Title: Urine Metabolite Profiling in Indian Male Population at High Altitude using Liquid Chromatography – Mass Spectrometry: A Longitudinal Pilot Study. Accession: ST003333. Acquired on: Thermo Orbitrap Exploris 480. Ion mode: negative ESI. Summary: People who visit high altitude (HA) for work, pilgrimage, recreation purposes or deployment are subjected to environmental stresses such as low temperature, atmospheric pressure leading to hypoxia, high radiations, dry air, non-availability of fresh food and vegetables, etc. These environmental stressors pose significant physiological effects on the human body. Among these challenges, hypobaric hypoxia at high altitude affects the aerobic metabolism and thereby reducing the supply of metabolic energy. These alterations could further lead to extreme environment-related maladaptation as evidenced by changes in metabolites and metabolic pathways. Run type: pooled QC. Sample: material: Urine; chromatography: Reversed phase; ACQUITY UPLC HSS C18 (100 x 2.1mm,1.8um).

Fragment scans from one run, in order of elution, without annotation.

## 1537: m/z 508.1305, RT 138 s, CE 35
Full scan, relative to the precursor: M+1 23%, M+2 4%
strong (>30%): 181.0361
medium (5-30%): 182.0400
weak (<5%): 138.0306 113.0242

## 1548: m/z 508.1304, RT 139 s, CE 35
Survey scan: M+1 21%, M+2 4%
strong (>30%): 181.0362
weak (<5%): 182.0404 138.0305

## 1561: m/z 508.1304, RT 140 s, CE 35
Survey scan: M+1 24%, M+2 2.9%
strong (>30%): 181.0362
weak (<5%): 182.0398 138.0305 113.0239

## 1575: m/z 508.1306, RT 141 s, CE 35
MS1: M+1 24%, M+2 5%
strong (>30%): 181.0362
medium (5-30%): 182.0400
weak (<5%): 138.0305 113.0241 218.9957

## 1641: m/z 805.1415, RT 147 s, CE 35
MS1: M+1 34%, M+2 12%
strong (>30%): 218.9963
medium (5-30%): 219.9997
weak (<5%): 139.0396

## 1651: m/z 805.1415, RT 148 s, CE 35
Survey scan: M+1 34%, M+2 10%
strong (>30%): 218.9962
medium (5-30%): 219.9997
weak (<5%): 139.0397

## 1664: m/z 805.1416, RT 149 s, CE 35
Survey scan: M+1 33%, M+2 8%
strong (>30%): 218.9963
medium (5-30%): 219.9995
weak (<5%): 139.0397 124.0167

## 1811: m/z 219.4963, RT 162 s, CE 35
strong (>30%): 139.0398
medium (5-30%): 124.0163 79.9571 80.9649 203.9730 140.0431
weak (<5%): 84.0453 91.0220 125.0198

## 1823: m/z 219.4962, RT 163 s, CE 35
strong (>30%): 139.0398
medium (5-30%): 124.0164 79.9572 80.9650 203.9730 140.0432
weak (<5%): 125.0197 84.0452

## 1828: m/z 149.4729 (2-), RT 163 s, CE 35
strong (>30%): 79.9571
medium (5-30%): 217.9885 123.0085 96.9599 80.9649 202.9651
weak (<5%): 95.9520 81.9529 188.9859 136.0163 137.0243 138.0320 59.0137 216.9807

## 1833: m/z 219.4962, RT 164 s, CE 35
strong (>30%): 139.0398
medium (5-30%): 124.0163 79.9571 80.9649 140.0431 203.9726
weak (<5%): 125.0196 84.0453 91.0221

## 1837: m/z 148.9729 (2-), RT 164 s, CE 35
strong (>30%): 79.9571
medium (5-30%): 96.9599 123.0085 217.9885 80.9650 202.9651
weak (<5%): 95.9520 81.9529 188.9859 136.0164 138.0323 148.9730 59.0137 137.0244

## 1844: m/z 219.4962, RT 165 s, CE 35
strong (>30%): 139.0398
medium (5-30%): 124.0164 79.9571 80.9649 203.9730 140.0432
weak (<5%): 125.0197 84.0452 155.0346

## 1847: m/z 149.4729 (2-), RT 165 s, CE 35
strong (>30%): 79.9571
medium (5-30%): 96.9599 217.9885 123.0085 80.9649 202.9651
weak (<5%): 95.9520 81.9529 188.9858 138.0321 136.0164 137.0244 59.0137 226.3891

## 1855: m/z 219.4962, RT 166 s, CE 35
strong (>30%): 139.0398
medium (5-30%): 124.0163 79.9571 80.9650 203.9729 140.0431
weak (<5%): 84.0453 125.0197 123.0086 91.0220

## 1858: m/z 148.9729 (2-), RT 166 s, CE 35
strong (>30%): 79.9571
medium (5-30%): 217.9884 96.9598 123.0085 80.9649 202.9650
weak (<5%): 95.9520 81.9529 188.9858 136.0163 138.0320 137.0242 148.9728 59.0136

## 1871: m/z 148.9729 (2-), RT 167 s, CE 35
strong (>30%): 79.9571
medium (5-30%): 96.9598 217.9884 123.0085 202.9651 80.9649
weak (<5%): 95.9520 81.9529 188.9857 138.0320 137.0243 136.0162 148.9729 59.0137

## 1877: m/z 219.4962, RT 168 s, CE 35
strong (>30%): 139.0398 124.0163
medium (5-30%): 79.9571 203.9728 140.0430 80.9650
weak (<5%): 125.0197 84.0452 96.9599 155.0345

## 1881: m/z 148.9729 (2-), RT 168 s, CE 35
strong (>30%): 79.9572
medium (5-30%): 96.9598 123.0085 217.9886 80.9650 202.9651
weak (<5%): 95.9520 81.9529 188.9858 138.0322 136.0163 137.0245 148.9731 59.0137

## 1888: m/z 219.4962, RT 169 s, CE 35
strong (>30%): 139.0397 124.0163
medium (5-30%): 79.9571 203.9728 80.9650 140.0432
weak (<5%): 84.0452 125.0197

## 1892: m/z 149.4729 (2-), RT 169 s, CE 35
strong (>30%): 79.9571
medium (5-30%): 123.0085 202.9651 217.9886 96.9598 80.9649
weak (<5%): 95.9520 81.9529 188.9856 138.0322 136.0163 59.0137 137.0243

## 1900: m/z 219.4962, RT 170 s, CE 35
strong (>30%): 139.0398 124.0163
medium (5-30%): 79.9571 203.9728 140.0431 80.9650
weak (<5%): 125.0197 84.0453

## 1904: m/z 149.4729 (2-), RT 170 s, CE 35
strong (>30%): 79.9571
medium (5-30%): 217.9885 123.0085 96.9598 80.9650 202.9650
weak (<5%): 95.9520 81.9530 188.9859 138.0321 136.0163 59.0137 137.0244

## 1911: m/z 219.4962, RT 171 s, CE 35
strong (>30%): 139.0397 124.0163
medium (5-30%): 79.9571 203.9729 80.9649 140.0431
weak (<5%): 125.0194 91.0222

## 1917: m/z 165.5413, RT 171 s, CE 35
strong (>30%): 108.0201
medium (5-30%): 126.0307
weak (<5%): 108.0454

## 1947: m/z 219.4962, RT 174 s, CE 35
strong (>30%): 139.0398 79.9571 203.9729 124.0163
medium (5-30%): 80.9650 140.0432
weak (<5%): 204.9757 125.0196 139.0034

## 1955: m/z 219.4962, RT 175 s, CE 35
strong (>30%): 139.0398 79.9572 203.9729 124.0164 80.9650
medium (5-30%): 140.0432
weak (<5%): 204.9760 125.0195

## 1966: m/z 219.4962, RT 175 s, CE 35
strong (>30%): 139.0398 79.9571 203.9729 124.0163
medium (5-30%): 80.9650 140.0431
weak (<5%): 204.9765 125.0198

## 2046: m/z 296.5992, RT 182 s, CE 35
strong (>30%): 164.0574
medium (5-30%): 165.0611
weak (<5%): 96.9598 79.9572

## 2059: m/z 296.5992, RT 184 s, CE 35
strong (>30%): 164.0574
weak (<5%): 165.0611 79.9571 96.9598

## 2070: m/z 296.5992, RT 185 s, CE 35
strong (>30%): 164.0574
weak (<5%): 165.0611 96.9598 79.9572

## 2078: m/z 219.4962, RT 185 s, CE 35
strong (>30%): 139.0398 79.9571 203.9728 124.0163
medium (5-30%): 80.9649 91.0220 139.0034 132.0454 140.0428 144.0452
weak (<5%): 74.0246 175.0870 125.0195 204.9765

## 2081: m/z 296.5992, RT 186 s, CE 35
strong (>30%): 164.0574
medium (5-30%): 165.0611
weak (<5%): 96.9598 79.9571

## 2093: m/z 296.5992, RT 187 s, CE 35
strong (>30%): 164.0574
medium (5-30%): 165.0613
weak (<5%): 79.9571 133.0152

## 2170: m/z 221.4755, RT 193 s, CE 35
strong (>30%): 141.0191
medium (5-30%): 91.0221 139.0034 93.0178 92.0254 142.0224
weak (<5%): 113.0242 123.0084 92.0215 80.9650 79.9572 139.0397 96.9599 157.0139

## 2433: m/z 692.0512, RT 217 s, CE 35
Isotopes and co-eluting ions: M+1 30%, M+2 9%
strong (>30%): 230.0122
medium (5-30%): 231.0156 150.0555

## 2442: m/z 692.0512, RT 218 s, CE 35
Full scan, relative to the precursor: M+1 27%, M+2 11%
strong (>30%): 230.0122
medium (5-30%): 226.3891 231.0157 150.0556

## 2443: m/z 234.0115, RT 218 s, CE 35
strong (>30%): 153.0554 153.0191 151.0592
medium (5-30%): 79.9571 154.0587 203.0015 154.0221 96.9599
weak (<5%): 150.0557 109.0292 234.0147 138.0321 152.0613 135.0449

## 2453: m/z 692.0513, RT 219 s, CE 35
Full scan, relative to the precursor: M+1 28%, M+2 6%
strong (>30%): 230.0122
medium (5-30%): 226.3863 231.0157 150.0556

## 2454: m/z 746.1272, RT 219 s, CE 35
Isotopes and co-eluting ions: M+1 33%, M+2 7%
strong (>30%): 230.0122
medium (5-30%): 231.0157 150.0556

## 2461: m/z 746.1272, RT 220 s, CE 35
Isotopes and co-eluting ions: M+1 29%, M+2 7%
strong (>30%): 230.0122
medium (5-30%): 231.0156 150.0556

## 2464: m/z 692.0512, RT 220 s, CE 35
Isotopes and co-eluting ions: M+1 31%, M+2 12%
strong (>30%): 230.0122
medium (5-30%): 150.0556 231.0156

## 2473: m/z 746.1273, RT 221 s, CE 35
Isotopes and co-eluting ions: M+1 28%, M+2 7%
strong (>30%): 230.0122
medium (5-30%): 231.0155 150.0557

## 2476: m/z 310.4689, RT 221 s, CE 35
strong (>30%): 230.0123 150.0557
medium (5-30%): 231.0150
weak (<5%): 151.0594 79.9572 160.8419

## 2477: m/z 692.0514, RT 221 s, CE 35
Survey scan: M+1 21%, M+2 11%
strong (>30%): 230.0122
medium (5-30%): 150.0557 231.0157

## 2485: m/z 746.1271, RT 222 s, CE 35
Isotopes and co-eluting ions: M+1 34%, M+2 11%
strong (>30%): 230.0122
medium (5-30%): 231.0157 150.0556

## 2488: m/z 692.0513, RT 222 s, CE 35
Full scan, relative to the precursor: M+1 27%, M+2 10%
strong (>30%): 230.0122
medium (5-30%): 150.0557 231.0156
weak (<5%): 151.0591

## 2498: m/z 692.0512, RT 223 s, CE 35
strong (>30%): 230.0122
medium (5-30%): 150.0557 231.0156
weak (<5%): 151.0591 79.9570

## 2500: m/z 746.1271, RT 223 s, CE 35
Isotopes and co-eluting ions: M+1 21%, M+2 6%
strong (>30%): 230.0123
medium (5-30%): 150.0556 231.0155
weak (<5%): 506.1014

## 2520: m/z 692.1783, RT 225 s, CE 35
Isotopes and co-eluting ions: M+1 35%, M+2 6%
strong (>30%): 230.0122
medium (5-30%): 150.0557 231.0155
weak (<5%): 151.0590

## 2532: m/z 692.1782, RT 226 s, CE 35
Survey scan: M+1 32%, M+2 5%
strong (>30%): 230.0122
medium (5-30%): 150.0557 231.0156
weak (<5%): 151.0589 79.9570

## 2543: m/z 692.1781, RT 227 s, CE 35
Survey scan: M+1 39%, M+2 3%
strong (>30%): 230.0122
medium (5-30%): 150.0556 231.0154
weak (<5%): 151.0590 79.9571

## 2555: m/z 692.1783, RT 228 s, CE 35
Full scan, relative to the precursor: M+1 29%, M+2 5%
strong (>30%): 230.0122
medium (5-30%): 150.0557 231.0156
weak (<5%): 151.0590 79.9571

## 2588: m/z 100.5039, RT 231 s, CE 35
strong (>30%): 72.9930 56.0142 57.0346 52.9465
medium (5-30%): 52.0713 63.0110

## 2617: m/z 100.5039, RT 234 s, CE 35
strong (>30%): 72.9930 56.0143 57.0346 48.0424

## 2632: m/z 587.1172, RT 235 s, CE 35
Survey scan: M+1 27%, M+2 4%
strong (>30%): 230.0121 150.0557
medium (5-30%): 231.0157
weak (<5%): 151.0595 188.9859 107.0375 113.0242 79.9572 180.0662 229.9752 213.7785 124.9457 86.9344

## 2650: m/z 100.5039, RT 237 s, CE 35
strong (>30%): 72.9930 57.0346 73.0294
medium (5-30%): 56.0142

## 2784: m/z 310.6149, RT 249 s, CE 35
strong (>30%): 178.0730
medium (5-30%): 179.0766
weak (<5%): 133.0153 145.0615 220.0832

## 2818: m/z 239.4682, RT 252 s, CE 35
strong (>30%): 159.0117 80.9650
medium (5-30%): 131.0170 96.9599 160.0153 86.9908 125.0242 156.9962
weak (<5%): 87.0085 103.0221 123.0087 129.0013 141.0190 115.0399

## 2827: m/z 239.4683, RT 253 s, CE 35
strong (>30%): 159.0117 80.9649 131.0169
medium (5-30%): 96.9598 125.0242 86.9908 160.0152
weak (<5%): 156.9960 103.0223 123.0086 180.0301 181.0376 87.0087 129.0013

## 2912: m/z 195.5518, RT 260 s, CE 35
strong (>30%): 180.0284
medium (5-30%): 181.0322
weak (<5%): 110.0356 138.0306 137.0225 136.0386

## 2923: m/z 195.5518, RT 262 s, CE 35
strong (>30%): 180.0284
medium (5-30%): 181.0319
weak (<5%): 110.0357 138.0306 136.0384 137.0231 157.8145 128.9793

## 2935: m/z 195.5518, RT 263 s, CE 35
strong (>30%): 180.0285
medium (5-30%): 181.0316
weak (<5%): 110.0359 137.0231 136.0386 178.0617 44.9135 138.0299

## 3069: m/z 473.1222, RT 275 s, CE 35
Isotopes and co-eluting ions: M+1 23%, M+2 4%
strong (>30%): 172.9909
medium (5-30%): 93.0343 173.9945
weak (<5%): 79.9571

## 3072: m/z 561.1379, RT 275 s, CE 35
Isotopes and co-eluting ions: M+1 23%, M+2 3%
strong (>30%): 261.0067
medium (5-30%): 181.0501 137.0605 262.0099

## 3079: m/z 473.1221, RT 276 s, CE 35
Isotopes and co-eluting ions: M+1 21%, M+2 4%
strong (>30%): 172.9910
medium (5-30%): 93.0343 173.9946
weak (<5%): 79.9572

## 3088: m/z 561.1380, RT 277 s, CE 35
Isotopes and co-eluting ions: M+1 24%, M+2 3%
strong (>30%): 261.0067
medium (5-30%): 181.0501 262.0098 137.0604
weak (<5%): 197.0451

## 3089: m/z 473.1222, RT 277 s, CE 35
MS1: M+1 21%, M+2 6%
strong (>30%): 172.9909
medium (5-30%): 93.0343 173.9947
weak (<5%): 79.9571

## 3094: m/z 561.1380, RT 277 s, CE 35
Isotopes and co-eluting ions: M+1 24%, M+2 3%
strong (>30%): 261.0067 262.0100
medium (5-30%): 181.0500 263.0005 137.0603 182.0534 172.9907
weak (<5%): 138.0641 230.9963 237.0042 249.9085 497.5941 322.1536 446.0419

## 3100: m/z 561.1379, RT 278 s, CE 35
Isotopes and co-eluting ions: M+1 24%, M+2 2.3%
strong (>30%): 261.0067
medium (5-30%): 181.0501 137.0605 262.0098
weak (<5%): 172.9909 230.9956 182.0534

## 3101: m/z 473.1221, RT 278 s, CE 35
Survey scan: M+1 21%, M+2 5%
strong (>30%): 172.9909
medium (5-30%): 93.0343 173.9946
weak (<5%): 79.9571

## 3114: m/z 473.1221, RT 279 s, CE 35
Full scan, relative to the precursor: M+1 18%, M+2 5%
strong (>30%): 172.9909
medium (5-30%): 93.0343 173.9946
weak (<5%): 79.9572

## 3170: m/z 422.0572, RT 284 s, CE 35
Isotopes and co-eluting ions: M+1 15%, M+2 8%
strong (>30%): 172.9909
medium (5-30%): 93.0343 173.9943
weak (<5%): 79.9571

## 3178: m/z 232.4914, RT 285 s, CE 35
strong (>30%): 152.0350
medium (5-30%): 108.0452 153.0383 79.9571
weak (<5%): 214.9652 88.0402 153.0192 150.0193 153.0554 151.0398 96.9599

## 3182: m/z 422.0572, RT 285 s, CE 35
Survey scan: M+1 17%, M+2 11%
strong (>30%): 172.9909
medium (5-30%): 93.0343 173.9942
weak (<5%): 79.9571 113.0244 94.0378

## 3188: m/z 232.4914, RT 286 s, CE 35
strong (>30%): 152.0350
medium (5-30%): 108.0452 153.0383 153.0190 79.9572
weak (<5%): 214.9654 153.0549 88.0402 150.0195 96.9600 151.0398

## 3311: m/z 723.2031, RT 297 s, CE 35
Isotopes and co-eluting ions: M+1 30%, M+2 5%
strong (>30%): 182.0276
medium (5-30%): 183.0312
weak (<5%): 118.0507 100.0037 144.0299 113.0242 177.0189

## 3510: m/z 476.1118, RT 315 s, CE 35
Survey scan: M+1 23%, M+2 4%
strong (>30%): 212.0017 213.0053
medium (5-30%): 213.9970 80.9650 79.9571 132.0453
weak (<5%): 214.0077 82.9608 133.0488 81.9531

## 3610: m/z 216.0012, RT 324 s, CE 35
strong (>30%): 135.0448
medium (5-30%): 136.0481 153.0918
weak (<5%): 82.9608 81.9529 133.0485 171.1023 216.0046 59.0137

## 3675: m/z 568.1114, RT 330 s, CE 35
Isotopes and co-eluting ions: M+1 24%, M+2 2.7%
strong (>30%): 212.0017
medium (5-30%): 80.9650 79.9571 213.0054
weak (<5%): 132.0452 275.0221

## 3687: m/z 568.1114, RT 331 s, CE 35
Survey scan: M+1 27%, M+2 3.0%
strong (>30%): 212.0017
medium (5-30%): 80.9649 79.9571 213.0049
weak (<5%): 275.0222 132.0452 113.0240

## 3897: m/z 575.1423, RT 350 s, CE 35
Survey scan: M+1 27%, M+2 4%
strong (>30%): 203.0014
medium (5-30%): 123.0449 204.0047
weak (<5%): 79.9571 212.0022

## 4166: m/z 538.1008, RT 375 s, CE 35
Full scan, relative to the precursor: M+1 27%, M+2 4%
strong (>30%): 187.0065
medium (5-30%): 107.0499 188.0098
weak (<5%): 79.9571 80.9649

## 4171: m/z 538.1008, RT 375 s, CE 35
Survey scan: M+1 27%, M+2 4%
strong (>30%): 187.0065 188.0099
medium (5-30%): 189.0022 107.0499 79.9571
weak (<5%): 108.0532 189.0118 80.9649

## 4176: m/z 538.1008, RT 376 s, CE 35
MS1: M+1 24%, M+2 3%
strong (>30%): 187.0065
medium (5-30%): 107.0500 188.0098
weak (<5%): 79.9571 80.9650

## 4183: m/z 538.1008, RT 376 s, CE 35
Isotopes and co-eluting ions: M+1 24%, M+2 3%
strong (>30%): 187.0065 188.0100
medium (5-30%): 189.0022 107.0499 79.9571
weak (<5%): 108.0532 189.0119 145.0618 80.9650 159.1815

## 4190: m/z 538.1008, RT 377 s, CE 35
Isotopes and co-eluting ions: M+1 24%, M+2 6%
strong (>30%): 187.0065
medium (5-30%): 107.0499 188.0101
weak (<5%): 79.9571 145.0614 80.9650

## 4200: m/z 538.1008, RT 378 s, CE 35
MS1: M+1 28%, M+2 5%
strong (>30%): 187.0065
medium (5-30%): 107.0499 188.0100
weak (<5%): 79.9571 145.0614 80.9649

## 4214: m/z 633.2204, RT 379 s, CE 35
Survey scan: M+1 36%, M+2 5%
strong (>30%): 187.0065
medium (5-30%): 107.0499 188.0100
weak (<5%): 79.9570 189.0024 80.9649

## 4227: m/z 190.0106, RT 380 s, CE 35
strong (>30%): 107.0500 81.9529
medium (5-30%): 82.9607 108.0533
weak (<5%): 81.9615 109.0566 79.9570 109.0535

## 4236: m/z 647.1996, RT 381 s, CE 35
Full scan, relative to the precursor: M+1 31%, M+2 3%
strong (>30%): 187.0065
medium (5-30%): 107.0499 188.0099
weak (<5%): 79.9571 80.9649
